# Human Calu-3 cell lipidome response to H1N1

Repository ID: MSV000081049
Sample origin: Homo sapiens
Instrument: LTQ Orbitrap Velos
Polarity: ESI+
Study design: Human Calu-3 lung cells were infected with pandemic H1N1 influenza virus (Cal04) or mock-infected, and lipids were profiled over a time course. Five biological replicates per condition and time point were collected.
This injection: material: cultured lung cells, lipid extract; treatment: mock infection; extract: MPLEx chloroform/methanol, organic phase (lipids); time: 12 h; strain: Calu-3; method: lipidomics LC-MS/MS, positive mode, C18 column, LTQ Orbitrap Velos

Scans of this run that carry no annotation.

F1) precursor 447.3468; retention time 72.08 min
Product m/z  rel. int.
=========================
141.100      94
166.941      13
193.019      18
247.116      11
248.159      9
280.277      10
289.169      100
306.773      5
344.956      8
363.292      7
406.232      19
411.316      16
429.349      24
430.807      12

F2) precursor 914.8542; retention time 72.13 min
Product m/z  rel. int.
=========================
349.368      8
489.085      9
558.555      8
563.488      16
567.755      4
575.575      9
591.659      7
601.630      24
603.607      43
605.171      9
605.814      14
616.600      16
628.608      5
629.727      11
630.683      27
631.496      13
633.001      19
641.600      8
652.436      8
657.595      29
658.806      11
659.752      17
761.865      10
853.204      9
869.182      5
886.272      4
895.903      30
897.344      26
897.974      100

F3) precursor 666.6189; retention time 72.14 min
Product m/z  rel. int.
=========================
97.887       11
123.966      10
140.046      12
254.970      13
273.234      12
311.294      100
354.698      10
448.983      10
485.296      13
492.293      14
492.586      11
497.274      24
498.273      23
511.349      11
523.024      12
533.614      10
562.272      13
565.532      19
602.282      11
615.568      15

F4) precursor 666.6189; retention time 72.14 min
Product m/z  rel. int.
=========================
361.395      61
410.345      37
415.045      53
583.780      56
608.822      72
610.825      60
631.688      61
648.731      100
649.612      50

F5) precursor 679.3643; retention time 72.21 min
Product m/z  rel. int.
=========================
145.184      15
157.130      15
161.113      22
167.994      18
171.114      24
177.022      13
187.086      18
199.103      19
203.172      36
223.202      21
239.165      18
268.233      17
273.232      28
281.233      21
283.286      13
293.362      44
339.352      51
347.177      47
351.372      24
354.224      20
387.320      18
393.475      17
397.395      37
412.431      14
469.530      15
520.512      28
541.410      19
567.382      20
617.444      15
618.369      26
619.465      37
621.445      22
623.568      64
636.859      23
661.724      80
662.586      100

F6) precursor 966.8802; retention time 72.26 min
Product m/z  rel. int.
=========================
315.267      4
363.359      5
463.518      5
589.656      4
599.661      6
600.382      6
601.502      5
617.661      15
619.735      6
620.745      22
621.727      36
624.591      6
626.381      11
627.643      7
633.679      4
636.655      4
653.703      4
655.651      10
657.766      4
667.685      4
679.702      6
681.211      9
681.962      4
682.594      12
683.837      5
685.707      26
686.681      3
710.714      5
711.961      4
731.843      5
854.873      6
906.529      4
948.314      6
949.899      100
950.578      4
964.729      4

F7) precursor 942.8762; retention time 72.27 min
Product m/z  rel. int.
=========================
591.770      6
592.701      8
593.749      10
615.639      3
631.612      3
643.725      10
659.727      5
660.830      5
685.805      10
686.805      10
924.043      6
925.008      13
925.910      100
926.607      4

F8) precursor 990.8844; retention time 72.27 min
Product m/z  rel. int.
=========================
90.859       33
95.086       40
96.134       34
104.993      34
195.186      36
207.940      33
245.269      39
378.003      38
398.994      100
400.008      47
463.494      39
561.686      33
619.089      42
649.377      39
676.503      40
676.986      43
700.905      35
800.337      45
816.706      39
979.896      46

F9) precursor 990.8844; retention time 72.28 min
Product m/z  rel. int.
=========================
595.562      13
597.702      8
598.694      10
599.641      8
602.648      8
623.623      58
624.535      15
625.669      23
627.621      9
629.679      8
645.600      32
649.656      7
651.769      12
652.711      11
653.642      10
679.789      14
682.560      6
683.751      7
684.643      6
685.842      11
686.721      13
705.743      24
706.871      19
707.724      100
708.772      72
709.733      64
710.661      56
711.803      13
733.685      24
734.787      10
735.844      11
736.735      9
876.013      9
972.213      10
973.130      20
974.018      26

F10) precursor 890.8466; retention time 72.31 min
Product m/z  rel. int.
=========================
380.459      16
446.395      73
537.751      71
564.584      40
589.541      80
605.771      17
609.790      58
639.422      43
672.545      33
707.721      97
835.673      25
855.218      100
873.681      56

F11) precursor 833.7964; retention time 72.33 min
Product m/z  rel. int.
=========================
184.073      100
185.077      27
186.078      17
257.247      4
271.262      4

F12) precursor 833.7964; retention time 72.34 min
Product m/z  rel. int.
=========================
537.550      8
549.671      3
551.601      13
563.607      23
565.720      7
577.638      100
591.695      7
605.750      6
815.935      4

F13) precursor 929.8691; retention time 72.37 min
Product m/z  rel. int.
=========================
219.116      7
359.927      23
499.325      7
571.733      31
574.590      27
575.465      12
603.747      23
605.579      15
607.693      23
619.483      20
626.136      14
628.738      37
645.715      44
647.607      54
661.931      9
673.657      100
685.591      11
687.613      63
701.084      11
728.067      15
731.475      12
797.924      28
842.093      20
857.153      13
867.904      13
870.762      28
871.768      24
885.295      8
888.275      14
892.266      13
893.177      15
894.448      54
911.070      18
912.064      63
912.838      96
922.007      31

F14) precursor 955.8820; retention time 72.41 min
Product m/z  rel. int.
=========================
282.848      9
308.161      9
309.915      14
409.389      10
438.373      8
570.649      29
573.636      11
574.603      20
575.649      13
576.608      33
577.651      24
584.511      21
589.573      38
592.083      20
604.450      10
613.562      8
615.162      9
651.583      17
660.758      10
670.747      11
672.804      18
673.685      100
674.735      91
686.680      17
687.834      7
702.266      17
703.384      23
747.604      8
793.276      8
854.789      16
882.855      12
884.938      26
919.357      15
920.453      17
923.945      9
939.195      18

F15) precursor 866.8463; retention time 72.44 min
Product m/z  rel. int.
=========================
527.719      4
538.659      14
539.618      15
563.635      3
564.757      14
565.614      24
566.748      34
567.628      23
578.605      7
579.826      10
585.512      11
591.698      21
592.644      53
593.657      87
606.694      4
607.677      9
611.586      10
621.692      6
754.829      3
836.906      5
840.195      3
848.804      16
849.959      100

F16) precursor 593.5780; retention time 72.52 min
Product m/z  rel. int.
=========================
113.127      10
137.166      21
152.136      26
156.190      11
178.215      12
193.136      11
194.203      12
207.139      10
209.186      13
219.171      9
235.265      16
248.263      12
249.300      14
253.231      45
265.282      26
281.306      20
289.314      17
290.297      36
291.365      31
308.260      55
309.340      100
310.319      66
311.361      25
318.739      12
319.378      23
323.380      18
325.373      25
326.299      21
351.278      11
393.681      12
557.020      12
574.591      12

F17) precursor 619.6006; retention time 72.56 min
Product m/z  rel. int.
=========================
141.067      9
155.097      9
163.137      10
165.109      23
167.062      8
181.119      14
195.218      7
199.220      11
205.171      11
224.204      9
225.205      18
237.240      14
255.241      8
261.290      9
263.150      12
275.275      15
281.316      63
289.301      8
293.334      18
297.288      8
303.206      8
308.368      26
309.350      9
319.327      16
321.252      16
336.366      11
337.220      32
345.417      52
351.328      26
363.408      100
364.435      17
377.394      17
391.449      52
561.662      12
573.706      8
615.413      6

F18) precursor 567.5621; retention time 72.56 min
Product m/z  rel. int.
=========================
113.090      41
140.964      19
142.022      10
169.185      45
170.213      61
171.168      9
177.024      7
181.190      20
182.194      6
199.941      15
222.185      23
240.239      16
255.153      11
257.261      10
258.133      11
263.187      13
265.198      11
283.327      25
291.283      36
297.171      9
298.276      41
299.369      12
309.379      100
310.286      43
311.357      23
546.296      18

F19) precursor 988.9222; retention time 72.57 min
Product m/z  rel. int.
=========================
576.607      5
577.604      13
578.645      15
579.485      7
603.617      19
604.672      55
605.606      37
606.553      6
631.675      4
632.679      10
633.642      8
659.567      3
660.631      13
661.582      13
687.782      19
688.704      85
689.672      100
714.810      11
715.845      12
716.779      4
953.789      4
970.473      5
971.288      15
971.949      57

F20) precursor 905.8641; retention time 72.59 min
Product m/z  rel. int.
=========================
184.155      11
284.247      7
350.435      6
550.824      13
577.739      8
578.617      25
603.580      16
604.569      51
605.689      68
606.639      70
607.857      10
608.861      10
623.709      8
632.642      57
634.556      4
649.363      9
783.910      13
870.585      7
888.833      100
890.397      9

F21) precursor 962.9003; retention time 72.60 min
Product m/z  rel. int.
=========================
550.661      6
551.655      3
552.612      3
577.530      32
578.539      100
579.554      84
605.679      7
606.593      23
607.633      20
632.703      3
633.708      9
634.612      15
635.702      16
659.677      3
660.672      13
661.661      38
662.645      95
663.645      96
687.831      14
688.654      57
689.665      78
691.804      4
716.820      4
717.831      4
945.069      8
945.899      72

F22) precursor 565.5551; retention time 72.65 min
Product m/z  rel. int.
=========================
113.153      6
123.124      5
125.135      4
127.090      16
135.102      3
137.131      4
141.130      26
169.140      47
179.174      3
183.160      32
193.219      3
195.218      5
197.191      25
211.217      11
225.255      11
226.260      3
239.276      7
253.278      38
257.227      9
281.265      26
308.370      8
309.269      100
310.143      7
324.262      4
327.386      4
529.392      6
547.530      3
548.514      14

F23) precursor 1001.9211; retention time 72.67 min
Product m/z  rel. int.
=========================
311.287      6
330.174      18
377.265      15
553.332      12
562.863      14
649.232      12
669.804      49
674.472      96
682.597      17
695.703      15
719.844      17
759.479      23
773.850      53
881.736      16
941.230      83
942.496      43
946.011      26
955.203      30
962.637      46
964.460      22
965.229      14
983.066      28
984.187      100
985.040      57

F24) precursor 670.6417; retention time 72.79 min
Product m/z  rel. int.
=========================
188.175      63
211.202      22
279.246      24
283.238      53
290.223      22
291.363      18
292.270      46
299.300      28
304.311      34
305.189      18
307.156      26
308.250      34
331.365      40
364.285      27
373.451      65
374.416      49
377.970      32
385.262      30
387.393      21
390.673      24
392.439      100
393.407      22
459.472      58
501.487      19
508.591      28
537.522      19
575.336      26
599.552      34
602.478      21
612.423      24
613.411      38
629.833      46
645.005      17
651.618      29
652.685      77
653.643      58

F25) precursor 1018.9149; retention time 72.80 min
Product m/z  rel. int.
=========================
95.086       44
96.928       48
97.101       100
100.112      68
153.811      61
221.943      63
281.130      68
421.683      51
461.181      52
562.026      46
571.133      47
602.528      53
611.504      48
623.494      62
662.525      43
736.637      91
780.189      59
808.727      48
919.410      48
1004.870     54

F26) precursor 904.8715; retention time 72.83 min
Product m/z  rel. int.
=========================
563.974      3
577.637      42
603.670      36
604.569      13
605.665      100
631.687      30
633.785      7
787.007      3
887.958      24

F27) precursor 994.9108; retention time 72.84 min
Product m/z  rel. int.
=========================
599.702      3
601.629      3
613.681      5
625.792      5
626.635      4
627.601      10
641.577      5
645.724      10
647.686      9
648.752      19
649.761      15
695.682      9
709.690      10
710.703      8
711.728      11
712.683      4
713.744      5
736.105      4
737.771      9
799.706      3
882.963      4
935.274      7
960.161      5
976.634      8
977.906      100
979.011      5

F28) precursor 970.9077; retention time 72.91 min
Product m/z  rel. int.
=========================
339.380      6
579.588      7
601.567      59
602.617      43
603.637      7
605.028      10
611.643      10
614.720      10
616.723      6
619.696      8
620.556      6
621.815      21
631.491      8
639.683      7
640.973      9
643.676      13
647.540      10
659.717      9
667.681      10
671.705      8
685.762      9
686.673      6
688.003      25
688.749      37
689.625      9
713.659      43
714.671      55
715.771      12
758.329      6
845.981      10
858.857      8
894.627      7
923.944      8
951.865      37
953.026      64
954.013      100

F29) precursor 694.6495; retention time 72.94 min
Product m/z  rel. int.
=========================
98.097       33
124.039      36
132.830      29
161.948      39
184.073      100
212.176      35
219.817      35
260.290      33
334.002      33
357.734      31
427.397      37
522.214      29
646.180      32
680.878      39

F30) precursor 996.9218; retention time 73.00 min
Product m/z  rel. int.
=========================
506.525      4
599.766      5
600.651      4
612.811      4
613.712      3
627.689      6
628.672      6
646.973      3
648.807      13
649.809      5
665.832      4
667.825      6
674.703      6
675.663      4
689.789      3
712.695      4
713.707      7
714.691      8
715.659      8
736.731      4
866.782      3
936.790      12
937.733      3
940.188      7
961.784      4
963.084      3
978.036      22
979.177      37
979.945      100

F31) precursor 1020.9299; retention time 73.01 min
Product m/z  rel. int.
=========================
370.404      3
389.854      5
637.540      5
641.013      4
645.693      3
652.810      6
653.608      6
663.712      14
673.762      36
675.844      6
682.470      4
710.787      4
719.742      4
721.670      11
737.871      6
739.717      4
924.900      3
960.919      4
961.746      7
984.937      6
1002.210     14
1003.112     19
1003.968     100
1004.905     5

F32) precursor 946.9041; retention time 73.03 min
Product m/z  rel. int.
=========================
563.508      9
564.851      8
565.660      4
577.683      4
589.717      8
590.638      8
591.680      8
593.635      5
605.566      6
618.815      4
619.618      8
633.700      5
645.723      9
646.685      22
647.673      36
659.760      5
661.815      18
663.746      3
665.780      4
672.786      8
673.646      22
674.744      6
675.714      11
928.930      11
929.974      100
930.926      4

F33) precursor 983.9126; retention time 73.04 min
Product m/z  rel. int.
=========================
309.685      4
442.336      5
462.360      5
464.658      3
490.478      6
493.700      4
574.548      8
575.653      6
600.553      3
610.444      3
615.726      12
616.631      4
649.862      5
654.555      4
672.880      6
673.659      3
674.707      3
701.744      15
702.797      4
715.787      15
727.867      4
731.865      4
870.557      3
879.717      4
922.955      6
926.057      3
928.245      3
941.253      16
948.009      11
953.039      4
956.457      7
965.167      19
966.051      18
967.164      9
975.594      6
983.904      100

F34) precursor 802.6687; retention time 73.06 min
Product m/z  rel. int.
=========================
184.100      76
254.267      20
317.287      18
424.926      3
491.659      7
500.104      9
523.258      7
532.277      4
547.775      14
564.367      10
573.929      18
574.896      12
594.794      22
654.851      16
675.605      12
731.024      20
745.591      4
746.964      8
767.091      25
770.466      9
782.300      10
783.886      8
785.187      100

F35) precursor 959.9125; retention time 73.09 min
Product m/z  rel. int.
=========================
487.496      6
547.555      7
574.519      7
575.605      17
576.790      8
578.612      21
601.557      6
602.620      11
603.624      51
604.569      24
629.546      10
631.677      32
632.622      47
633.485      11
634.507      8
645.174      11
657.732      12
658.644      10
659.863      32
660.789      79
661.731      18
662.680      10
678.716      11
687.799      8
688.613      29
848.829      5
865.937      8
881.851      6
884.330      6
897.318      9
899.933      11
910.552      8
917.386      16
941.998      46
942.928      100
943.907      12

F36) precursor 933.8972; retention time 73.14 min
Product m/z  rel. int.
=========================
681.725      79
683.610      41
685.879      99
689.729      75
892.927      69
918.242      75
920.737      100

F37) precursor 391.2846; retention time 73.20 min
Product m/z  rel. int.
=========================
147.090      23
149.038      61
167.060      51
195.051      10
247.118      36
248.196      25
258.959      22
261.059      70
274.117      22
279.186      100
295.128      34
310.283      13
331.185      26
333.283      58
345.195      14
347.063      31
348.432      51
373.352      46

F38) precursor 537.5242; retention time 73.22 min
Product m/z  rel. int.
=========================
99.111       4
113.108      4
141.169      9
155.116      16
169.137      7
183.157      5
225.241      24
239.190      12
263.272      22
273.329      3
281.301      100
299.304      17
327.350      3
399.408      4
425.431      5
436.529      3
453.360      5
477.159      5
481.557      5
493.352      4
504.104      11
505.713      5
519.456      48
520.328      24
529.003      4

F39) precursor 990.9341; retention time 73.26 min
Product m/z  rel. int.
=========================
577.605      23
578.596      47
579.583      36
603.616      12
604.616      32
605.610      32
606.642      26
607.654      20
633.708      4
634.738      3
661.721      5
662.688      12
663.689      14
687.795      4
688.755      17
689.714      44
690.742      97
691.726      100
692.658      3
715.776      6
716.743      30
717.762      37
972.966      10
973.995      49

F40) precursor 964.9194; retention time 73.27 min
Product m/z  rel. int.
=========================
550.604      6
551.709      7
552.661      6
553.623      4
577.574      33
578.560      99
579.600      86
580.556      9
581.630      5
606.626      8
607.666      8
635.753      4
636.670      4
637.612      4
661.692      3
662.690      15
663.689      36
664.720      87
665.720      100
689.748      19
690.712      69
691.750      91
692.757      4
693.784      4
718.879      3
719.711      6
948.032      22
